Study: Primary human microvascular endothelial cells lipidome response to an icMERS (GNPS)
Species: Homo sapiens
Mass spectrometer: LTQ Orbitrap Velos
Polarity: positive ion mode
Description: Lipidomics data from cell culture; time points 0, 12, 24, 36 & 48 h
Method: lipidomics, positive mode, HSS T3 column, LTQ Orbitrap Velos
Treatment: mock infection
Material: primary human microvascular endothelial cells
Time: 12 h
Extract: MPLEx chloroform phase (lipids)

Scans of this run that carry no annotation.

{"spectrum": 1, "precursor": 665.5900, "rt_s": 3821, "peak_mz": [341.3017, 342.3181, 363.2946, 364.3142, 552.3179, 553.3151, 607.7351, 608.4286, 609.3898, 630.5530, 646.9001, 647.6960, 648.5933], "y": [8.9, 7.1, 5.9, 5.9, 5.6, 11.2, 5.3, 21.3, 100.0, 25.1, 4.4, 15.2, 66.3]}

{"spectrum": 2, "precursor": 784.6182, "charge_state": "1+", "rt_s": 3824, "peak_mz": [339.2874, 364.2892, 367.3408, 390.3051, 392.3009, 393.3422, 395.3672, 418.3410, 421.4057, 446.3544, 472.3615, 474.3678, 643.6292, 766.6422], "y": [9.5, 16.0, 3.1, 100.0, 28.1, 11.7, 29.4, 13.5, 8.6, 63.7, 20.7, 20.6, 19.4, 33.2]}

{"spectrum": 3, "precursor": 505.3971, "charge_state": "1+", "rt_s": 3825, "peak_mz": [109.0991, 123.0206, 137.1173, 165.1741, 179.1506, 193.1530, 281.2541, 309.3417, 323.3386, 337.3879, 361.3608, 379.4271, 421.5154, 449.5051, 469.5025, 486.7241, 487.5357, 488.5214], "y": [9.2, 8.0, 6.1, 6.1, 5.4, 9.5, 6.1, 5.4, 6.4, 6.6, 5.6, 10.1, 9.6, 7.1, 11.6, 14.4, 100.0, 15.4]}

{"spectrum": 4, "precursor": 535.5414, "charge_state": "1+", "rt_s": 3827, "peak_mz": [311.2625, 339.4186, 451.4392, 475.4357, 477.5145, 485.5357, 493.4437, 499.5344, 503.5345, 517.4753, 518.6298], "y": [3.7, 5.7, 3.6, 3.3, 10.2, 4.2, 6.1, 13.2, 5.3, 100.0, 5.7]}

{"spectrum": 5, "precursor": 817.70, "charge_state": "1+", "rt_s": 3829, "peak_mz": [184.0417, 185.0584, 186.0647, 799.7911], "y": [100.0, 25.3, 9.3, 31.3]}

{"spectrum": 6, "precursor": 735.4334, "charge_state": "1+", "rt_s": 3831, "peak_mz": [184.0218, 185.0483, 321.9846, 361.3696, 365.4047, 379.3264, 593.8585, 594.6416, 716.7558, 717.8589, 718.5102], "y": [40.4, 4.0, 10.7, 15.3, 3.8, 43.0, 24.5, 100.0, 6.9, 15.6, 14.3]}

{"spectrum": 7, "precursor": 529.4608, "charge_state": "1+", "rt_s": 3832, "peak_mz": [147.0437, 165.0541, 175.1112, 203.1062, 204.1377, 221.1166, 259.1684], "y": [30.1, 100.0, 9.2, 24.1, 6.7, 52.9, 42.4]}

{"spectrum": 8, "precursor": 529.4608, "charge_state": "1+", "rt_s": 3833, "peak_mz": [203.1260, 221.1089, 259.1602, 277.1773, 473.3678], "y": [4.8, 11.8, 100.0, 7.8, 52.4]}

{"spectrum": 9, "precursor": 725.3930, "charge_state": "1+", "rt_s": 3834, "peak_mz": [333.3262, 339.9608, 351.3420, 365.3246, 538.4462, 669.6160, 706.8095, 707.9096, 708.5306], "y": [29.8, 30.9, 100.0, 3.5, 3.2, 10.8, 19.8, 43.6, 34.1]}

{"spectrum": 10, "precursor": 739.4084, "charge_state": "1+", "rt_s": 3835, "peak_mz": [337.3781, 339.9802, 347.3706, 364.3924, 365.3629, 370.4308, 593.6637, 614.7042, 615.7454, 683.6755, 720.7695, 722.2041], "y": [5.8, 22.1, 29.2, 4.1, 100.0, 7.7, 3.9, 7.3, 7.9, 4.8, 6.6, 60.5]}

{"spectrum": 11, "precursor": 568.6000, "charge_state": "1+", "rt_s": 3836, "peak_mz": [240.2678, 267.2674, 268.2711, 269.2738, 282.3147, 296.3303, 297.3334, 298.3094, 300.3252, 312.3250, 494.5281, 508.5438, 522.5589, 532.5812, 536.5753, 549.5776, 550.5904, 568.6003], "y": [1.8, 19.2, 24.8, 7.4, 1.6, 44.5, 1.8, 4.4, 10.8, 4.6, 2.8, 4.7, 3.2, 1.8, 2.1, 2.1, 9.6, 100.0]}

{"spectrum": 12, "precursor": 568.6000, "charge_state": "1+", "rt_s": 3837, "peak_mz": [211.2682, 254.3204, 269.3068, 298.3680, 312.3855, 506.6990, 522.6788, 532.7417, 549.6980, 550.6975, 551.7227], "y": [6.3, 7.0, 43.8, 9.0, 51.2, 14.8, 18.5, 16.6, 31.7, 100.0, 13.8]}

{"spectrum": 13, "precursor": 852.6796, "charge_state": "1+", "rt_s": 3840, "peak_mz": [184.0271, 482.5361, 711.6774, 792.6469, 793.6748, 834.8705, 835.6342], "y": [100.0, 6.7, 26.9, 10.2, 7.4, 4.2, 6.2]}

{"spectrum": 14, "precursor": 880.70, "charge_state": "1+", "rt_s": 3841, "peak_mz": [184.0647, 185.0709, 186.0471, 593.5893], "y": [100.0, 25.6, 8.5, 3.6]}

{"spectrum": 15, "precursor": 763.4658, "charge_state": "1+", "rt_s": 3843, "peak_mz": [184.0475, 322.0024, 389.4230, 406.7584, 407.4388, 578.5624, 622.6716, 745.8257, 746.6138], "y": [12.0, 22.9, 47.1, 7.4, 100.0, 4.5, 5.8, 9.1, 25.5]}

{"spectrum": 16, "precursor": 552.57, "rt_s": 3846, "peak_mz": [496.3938, 534.6877, 535.6111], "y": [38.4, 100.0, 69.5]}

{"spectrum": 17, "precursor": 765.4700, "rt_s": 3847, "peak_mz": [184.0564, 321.9461, 322.9951, 324.0451, 389.4267, 390.4210, 391.4372, 407.4165, 408.4142, 409.4308, 580.5300, 619.6084, 641.7398, 667.5228, 709.6465, 746.7112, 747.9383, 748.5542], "y": [4.2, 21.8, 12.5, 18.5, 39.5, 20.4, 33.6, 100.0, 61.3, 76.7, 8.7, 10.5, 8.7, 8.9, 22.7, 14.9, 48.0, 46.6]}

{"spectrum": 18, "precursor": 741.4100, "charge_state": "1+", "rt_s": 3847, "peak_mz": [340.0200, 341.1362, 342.0241, 347.4020, 365.3701, 366.4420, 367.4206, 467.5138, 468.5435, 475.4276, 552.6353, 600.6151, 678.9801, 681.8655, 683.7460, 722.8481, 723.8266, 724.5368], "y": [12.4, 11.9, 17.9, 26.4, 92.7, 49.8, 62.7, 55.5, 59.3, 18.3, 12.7, 12.6, 11.7, 12.0, 24.4, 39.7, 84.0, 100.0]}

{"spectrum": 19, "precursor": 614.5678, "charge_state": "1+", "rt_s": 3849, "peak_mz": [264.2675, 296.3289, 297.3329, 353.3959, 370.3656, 371.3699, 384.3799, 385.3837, 392.3882, 398.3987, 399.4016, 413.4162, 427.4318, 455.4683, 511.5232, 539.5573, 551.5931, 558.4129], "y": [28.6, 13.3, 14.4, 8.5, 13.1, 21.5, 7.4, 12.4, 8.6, 12.0, 23.3, 14.1, 15.7, 9.8, 8.6, 11.2, 100.0, 26.6]}

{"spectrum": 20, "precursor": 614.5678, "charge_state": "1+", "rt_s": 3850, "peak_mz": [264.3029, 313.3019, 341.3156, 370.4524, 371.4281, 399.4387, 427.4855, 483.6936, 550.6909, 551.6962, 557.6832, 558.5884, 579.6575, 595.6932, 596.7422, 597.5888], "y": [6.9, 30.9, 34.1, 5.0, 8.8, 7.1, 6.1, 3.1, 6.3, 100.0, 3.4, 15.5, 61.5, 13.9, 24.6, 24.6]}

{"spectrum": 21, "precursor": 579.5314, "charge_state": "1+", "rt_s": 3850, "peak_mz": [95.0849, 97.1006, 109.1007, 111.1163, 123.1163, 125.1320, 137.1320, 151.1477, 165.1631, 221.2258, 239.2361, 249.2568, 267.2672, 579.5322], "y": [30.7, 13.0, 23.6, 6.7, 14.5, 2.0, 7.4, 3.1, 1.8, 2.2, 11.7, 1.8, 7.5, 100.0]}

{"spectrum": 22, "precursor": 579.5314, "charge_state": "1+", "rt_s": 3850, "peak_mz": [123.1314, 125.1289, 137.0724, 151.1236, 165.1471, 193.1597, 221.2722, 239.2215, 267.2481, 295.3310, 297.3285, 323.3153, 325.3950, 543.5638, 550.6374, 560.6093, 561.5976, 562.5977], "y": [15.1, 7.5, 19.2, 12.7, 10.6, 3.3, 10.0, 100.0, 81.3, 3.7, 3.6, 4.5, 3.7, 4.5, 4.2, 27.2, 61.2, 27.7]}

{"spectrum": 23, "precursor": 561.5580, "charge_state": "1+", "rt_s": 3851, "peak_mz": [95.0849, 97.1006, 109.1006, 111.1163, 113.0591, 123.1163, 125.1319, 137.0957, 137.1320, 141.0904, 151.1475, 155.1062, 163.1476, 165.1267, 165.1631, 179.1789, 183.1373, 543.5484], "y": [67.6, 47.1, 100.0, 43.4, 20.6, 98.0, 17.9, 19.8, 94.6, 17.7, 50.5, 18.1, 18.3, 20.5, 33.4, 24.3, 38.1, 27.5]}

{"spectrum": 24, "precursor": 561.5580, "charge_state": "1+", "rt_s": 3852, "peak_mz": [309.2660, 323.2569, 337.2950, 351.3435, 365.3372, 379.3414, 393.3536, 407.3752, 421.4214, 435.4199, 449.4158, 463.3947, 477.4538, 491.4590, 505.5006, 525.5648, 543.5678, 561.5638], "y": [7.2, 8.1, 9.1, 9.6, 10.5, 10.0, 12.5, 12.8, 15.0, 12.3, 10.1, 11.4, 14.9, 9.1, 7.3, 10.4, 100.0, 15.6]}

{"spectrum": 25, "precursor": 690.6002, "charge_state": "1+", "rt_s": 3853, "peak_mz": [315.3176, 341.3734, 389.3701, 655.6746, 672.9728, 673.6945], "y": [4.5, 18.0, 13.1, 19.7, 12.9, 100.0]}

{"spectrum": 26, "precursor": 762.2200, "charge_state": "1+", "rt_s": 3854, "peak_mz": [147.0650, 149.0442, 151.0408, 184.0726, 185.0765, 221.0831, 223.0796, 225.0425, 281.0502, 282.0503, 283.0471, 299.0604, 300.0609, 301.0579, 343.0141, 357.0658, 361.0253, 417.0327], "y": [7.8, 25.4, 9.1, 100.0, 10.6, 13.1, 10.1, 8.9, 17.5, 11.7, 23.3, 13.4, 9.3, 18.2, 18.6, 10.1, 14.2, 15.8]}

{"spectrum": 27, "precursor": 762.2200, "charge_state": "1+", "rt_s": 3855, "peak_mz": [184.0738, 281.0278, 282.0485, 283.0413, 284.0201, 301.0586, 357.0927, 430.1456, 431.1041, 432.0826, 433.0966, 504.1467, 505.1246, 506.1258, 507.0913, 577.5714, 620.6385, 621.6331], "y": [46.2, 73.7, 45.3, 100.0, 34.6, 18.7, 20.9, 19.0, 57.1, 31.1, 41.9, 22.0, 94.0, 70.2, 95.2, 26.8, 57.2, 26.9]}

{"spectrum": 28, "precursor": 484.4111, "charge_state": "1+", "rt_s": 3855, "peak_mz": [232.1689, 356.3879, 465.5200, 484.4129], "y": [13.5, 2.2, 0.6, 100.0]}

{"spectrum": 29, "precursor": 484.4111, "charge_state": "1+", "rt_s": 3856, "peak_mz": [232.1734, 233.1489, 356.3995, 465.4951, 466.5186, 467.4125], "y": [100.0, 17.1, 53.0, 14.0, 18.5, 13.7]}

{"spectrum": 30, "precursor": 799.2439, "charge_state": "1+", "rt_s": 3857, "peak_mz": [184.0516, 185.0961, 378.3214, 516.4581, 615.6744, 616.6998, 626.6701, 643.6491, 657.6484, 658.6512, 711.6795, 739.0320, 739.6836, 740.6656, 741.8077, 763.7950, 780.8058, 781.7743], "y": [78.7, 8.6, 4.9, 5.5, 19.0, 5.6, 6.6, 11.2, 82.6, 44.1, 5.5, 10.1, 100.0, 32.0, 12.9, 8.9, 35.9, 62.6]}

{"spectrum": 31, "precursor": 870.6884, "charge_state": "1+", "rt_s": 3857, "peak_mz": [184.0362, 467.4542, 606.6036, 685.7520, 790.5720, 807.5839, 851.9550, 852.9097], "y": [100.0, 3.1, 3.1, 34.1, 9.7, 12.9, 4.1, 7.9]}

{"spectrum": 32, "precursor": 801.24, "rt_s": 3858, "peak_mz": [184.0657, 185.0355, 427.8132, 527.2482, 615.5657, 645.8326, 646.6295, 658.9910, 659.6735, 660.6921, 741.7624, 742.7222, 764.6025, 765.7851, 782.7977, 783.7752], "y": [100.0, 4.3, 3.9, 4.2, 3.2, 6.2, 3.9, 4.0, 40.6, 15.6, 11.9, 7.0, 4.6, 3.3, 51.7, 31.6]}

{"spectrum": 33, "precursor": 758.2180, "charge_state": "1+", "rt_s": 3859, "peak_mz": [147.0652, 149.0444, 167.0549, 207.0316, 221.0838, 225.0423, 239.0942, 281.0503, 285.0086, 299.0609, 326.9648, 341.0167, 344.9754, 355.0690, 359.0274, 415.0355, 429.0872, 475.0016], "y": [18.2, 59.0, 8.3, 8.7, 45.9, 28.0, 17.1, 100.0, 12.1, 74.2, 12.2, 70.6, 15.0, 48.4, 53.8, 57.2, 16.9, 7.6]}

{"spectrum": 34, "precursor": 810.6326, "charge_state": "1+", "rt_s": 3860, "peak_mz": [95.0849, 107.0850, 109.1007, 121.1007, 123.1164, 135.1164, 184.0728, 294.3143, 313.2726, 337.2727, 339.2880, 365.3038, 392.2910, 393.3349, 419.3505, 421.3665, 447.3817, 474.3692], "y": [11.5, 3.9, 8.1, 6.3, 3.9, 4.8, 63.2, 10.5, 15.8, 25.1, 19.5, 6.8, 18.4, 8.3, 100.0, 12.5, 5.8, 4.6]}

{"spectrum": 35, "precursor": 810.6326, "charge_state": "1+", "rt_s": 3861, "peak_mz": [184.0797, 294.3342, 337.2833, 364.2980, 390.2940, 392.2972, 418.3344, 419.3642, 421.3590, 446.3314, 448.4093, 449.3967, 450.3816, 472.3480, 474.3602, 498.4230, 669.6451, 792.7175], "y": [5.3, 4.7, 4.5, 5.0, 11.2, 100.0, 9.5, 45.1, 5.3, 9.4, 5.9, 8.3, 4.4, 22.5, 30.7, 19.2, 43.4, 30.6]}

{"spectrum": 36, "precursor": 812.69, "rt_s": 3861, "peak_mz": [184.0845, 392.3718, 393.3283, 394.3227, 419.4101, 420.4012, 421.3839, 474.4431, 475.4682, 511.4634, 607.6873, 627.6175, 632.7293, 650.6947, 671.7489, 777.8679, 793.9434, 794.8196], "y": [10.3, 13.0, 16.0, 8.8, 4.7, 8.6, 5.9, 4.9, 4.6, 13.5, 4.7, 14.6, 19.0, 5.9, 62.0, 8.2, 9.2, 100.0]}

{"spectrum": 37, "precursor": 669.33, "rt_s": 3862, "peak_mz": [501.3474, 557.4096, 612.4582, 613.4713], "y": [3.9, 100.0, 3.8, 93.8]}

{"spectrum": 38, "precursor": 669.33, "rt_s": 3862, "peak_mz": [557.4635, 612.8450, 613.5846, 651.7189, 652.3696], "y": [10.4, 11.8, 100.0, 3.4, 3.1]}

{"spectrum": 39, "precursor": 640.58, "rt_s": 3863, "peak_mz": [296.3304, 299.3173, 352.3930, 355.3796, 366.4082, 412.4138, 426.4300, 436.4860, 468.4761, 482.4915, 496.5080, 510.5227, 552.5697, 566.5856, 580.6011, 594.6167, 606.6533, 622.6487], "y": [28.0, 27.4, 49.8, 22.1, 14.2, 100.0, 18.5, 19.2, 90.5, 66.1, 17.5, 11.6, 12.7, 14.1, 20.6, 25.9, 11.9, 74.4]}

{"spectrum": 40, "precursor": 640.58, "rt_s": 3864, "peak_mz": [296.3329, 299.3467, 339.3517, 341.3318, 352.4248, 355.3698, 366.4169, 412.4374, 468.5149, 496.5473, 510.5962, 566.6044, 580.6302, 594.6485, 605.6774, 606.7020, 622.7029, 623.5859], "y": [8.2, 7.5, 6.5, 9.9, 17.1, 6.3, 5.5, 31.2, 29.3, 6.7, 4.4, 4.5, 7.2, 9.5, 13.8, 7.0, 100.0, 12.6]}

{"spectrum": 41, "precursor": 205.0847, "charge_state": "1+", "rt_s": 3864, "peak_mz": [90.9062, 95.0850, 109.0994, 121.1000, 135.1173, 149.0591, 149.1321, 163.1111, 205.0857], "y": [35.8, 37.4, 39.5, 81.2, 72.7, 50.3, 100.0, 36.5, 72.5]}

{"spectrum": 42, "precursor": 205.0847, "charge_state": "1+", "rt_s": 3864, "peak_mz": [121.1067, 135.1521, 149.0217, 161.1670, 164.0904, 187.2327, 195.1127], "y": [9.3, 10.1, 100.0, 10.3, 10.5, 6.6, 4.5]}

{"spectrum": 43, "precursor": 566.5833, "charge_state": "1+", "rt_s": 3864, "peak_mz": [239.2363, 267.2673, 300.3252, 548.5745, 566.5829], "y": [3.5, 100.0, 6.3, 15.9, 28.8]}

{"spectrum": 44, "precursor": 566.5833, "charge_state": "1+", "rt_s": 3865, "peak_mz": [267.3098, 282.3383, 295.3456, 300.3518, 508.5784, 537.7005, 547.9595, 548.6826, 549.5903], "y": [100.0, 3.5, 3.1, 17.6, 4.4, 3.1, 3.4, 35.7, 15.7]}

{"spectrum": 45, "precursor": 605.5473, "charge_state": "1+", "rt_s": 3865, "peak_mz": [93.0693, 95.0849, 97.1006, 107.0849, 109.1007, 111.1164, 121.1007, 123.1164, 125.1320, 135.1164, 137.1322, 149.1321, 163.1474, 165.1632, 247.2413, 265.2517, 267.2675, 605.5522], "y": [3.5, 34.1, 20.4, 3.6, 26.9, 12.4, 13.0, 16.7, 4.0, 12.0, 8.7, 7.4, 3.5, 4.3, 6.9, 14.7, 6.4, 100.0]}

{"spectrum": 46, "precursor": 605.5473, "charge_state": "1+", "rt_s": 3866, "peak_mz": [137.1524, 149.1017, 165.1745, 247.2440, 265.2604, 267.2714, 293.2624, 321.3672, 341.2516, 531.5295, 545.6074, 546.6203, 547.7172, 549.6790, 561.6431, 569.7040, 586.6513, 587.6478], "y": [9.3, 7.8, 8.2, 18.4, 70.9, 31.1, 15.5, 20.0, 23.4, 14.3, 8.0, 10.9, 6.2, 7.1, 8.2, 15.0, 26.3, 100.0]}

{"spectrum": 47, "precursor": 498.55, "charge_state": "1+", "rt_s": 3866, "peak_mz": [240.2682, 241.2716, 244.2629, 245.2665, 268.2995, 269.3029, 270.3063, 272.2943, 273.2976, 296.3307, 297.3340, 298.3374, 301.3286, 325.3651, 353.3968, 479.5371, 480.5403, 498.5504], "y": [27.3, 28.8, 3.1, 2.9, 34.9, 46.9, 6.3, 4.4, 4.7, 20.0, 33.6, 5.3, 3.7, 3.2, 2.9, 34.6, 11.4, 100.0]}

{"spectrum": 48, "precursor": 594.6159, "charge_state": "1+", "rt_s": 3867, "peak_mz": [95.0849, 109.1007, 239.2362, 267.2673, 295.2986, 296.3265, 300.3247, 310.3089, 323.3298, 324.3598, 328.3571, 565.6088, 576.6064, 594.6161], "y": [0.9, 1.0, 13.4, 27.7, 27.1, 0.8, 1.3, 2.4, 14.1, 1.0, 1.2, 1.2, 4.5, 100.0]}

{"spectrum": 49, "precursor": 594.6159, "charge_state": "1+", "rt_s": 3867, "peak_mz": [239.2768, 267.3040, 295.3265, 300.3456, 309.3643, 310.3679, 323.3764, 324.3959, 328.4090, 548.6541, 558.5888, 564.7570, 565.7504, 575.7393, 576.7025, 577.6515], "y": [33.9, 83.7, 100.0, 8.0, 3.8, 19.4, 59.9, 3.2, 14.4, 5.8, 3.3, 3.1, 5.6, 3.5, 60.2, 11.8]}

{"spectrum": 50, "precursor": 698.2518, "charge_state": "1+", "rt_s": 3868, "peak_mz": [147.0652, 149.0443, 167.0548, 207.0318, 209.0107, 221.0837, 225.0423, 239.0942, 281.0502, 295.1021, 299.0608, 313.1123, 355.0688, 369.1208], "y": [14.3, 46.6, 6.5, 22.2, 4.5, 100.0, 62.8, 33.3, 42.0, 33.3, 31.1, 3.6, 9.6, 14.1]}

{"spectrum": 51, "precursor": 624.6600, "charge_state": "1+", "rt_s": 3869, "peak_mz": [296.3304, 297.3340, 311.3134, 312.3254, 352.3930, 353.3962, 366.3719, 367.3753, 368.3872, 605.6418, 606.6530, 607.6560, 624.6596], "y": [1.9, 1.0, 0.5, 1.1, 1.4, 0.6, 0.7, 1.3, 0.8, 2.4, 3.6, 0.6, 100.0]}

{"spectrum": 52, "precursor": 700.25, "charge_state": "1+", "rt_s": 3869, "peak_mz": [147.0651, 149.0443, 207.0318, 221.0836, 222.0841, 223.0802, 225.0422, 226.0423, 227.0385, 239.0940, 281.0500, 282.0506, 283.0474, 295.1018, 296.1022, 297.0997, 299.0607, 301.0580], "y": [17.4, 56.4, 20.8, 100.0, 27.5, 31.7, 61.5, 15.7, 19.8, 30.1, 31.2, 13.3, 17.3, 26.1, 12.7, 14.2, 22.5, 15.7]}

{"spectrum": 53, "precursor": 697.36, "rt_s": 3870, "peak_mz": [221.0384, 295.2279, 305.3434, 311.2887, 323.2849, 340.0969, 369.1953, 496.5468, 499.2328, 557.5957, 599.7314, 639.7295, 640.7177, 641.6536, 678.7695, 679.7110, 680.3837, 681.3326], "y": [16.4, 17.2, 16.4, 24.1, 98.1, 29.7, 26.8, 8.0, 4.8, 7.5, 4.7, 12.8, 10.3, 24.2, 37.0, 100.0, 67.5, 13.8]}

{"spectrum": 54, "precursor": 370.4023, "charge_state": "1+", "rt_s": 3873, "peak_mz": [282.3146, 283.3224, 284.3303, 300.3251, 326.3770, 352.3922, 370.4025], "y": [30.9, 4.6, 2.5, 24.3, 1.0, 2.8, 100.0]}

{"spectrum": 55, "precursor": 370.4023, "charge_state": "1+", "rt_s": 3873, "peak_mz": [282.3285, 283.3346, 284.3316, 300.3503, 352.4203], "y": [100.0, 88.0, 5.3, 65.4, 14.9]}

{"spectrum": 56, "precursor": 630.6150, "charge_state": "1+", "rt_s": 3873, "peak_mz": [252.2681, 264.2677, 265.2711, 282.2784], "y": [13.1, 100.0, 3.9, 21.2]}

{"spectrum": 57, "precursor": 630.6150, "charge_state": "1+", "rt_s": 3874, "peak_mz": [264.2858, 282.2962, 366.3976, 600.6438, 612.6411], "y": [69.0, 6.2, 3.1, 15.0, 100.0]}

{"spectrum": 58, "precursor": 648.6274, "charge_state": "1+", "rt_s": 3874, "peak_mz": [193.2459, 592.5018, 612.7916, 630.6787, 631.6448], "y": [3.5, 4.4, 6.8, 100.0, 5.9]}

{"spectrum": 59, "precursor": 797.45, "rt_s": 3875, "peak_mz": [124.9992, 184.0726, 185.0763, 252.2681, 253.2708, 264.2674, 265.2708, 266.2740, 282.2783, 283.2815], "y": [3.7, 100.0, 3.7, 6.7, 6.7, 59.2, 58.3, 16.5, 6.5, 7.0]}

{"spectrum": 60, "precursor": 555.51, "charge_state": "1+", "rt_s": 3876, "peak_mz": [145.1572, 173.1035, 201.1021, 202.1704, 219.1225, 243.1699, 499.2652, 536.8652, 537.5516, 538.5776], "y": [6.5, 29.2, 100.0, 4.9, 8.7, 8.0, 3.2, 3.2, 9.6, 9.1]}
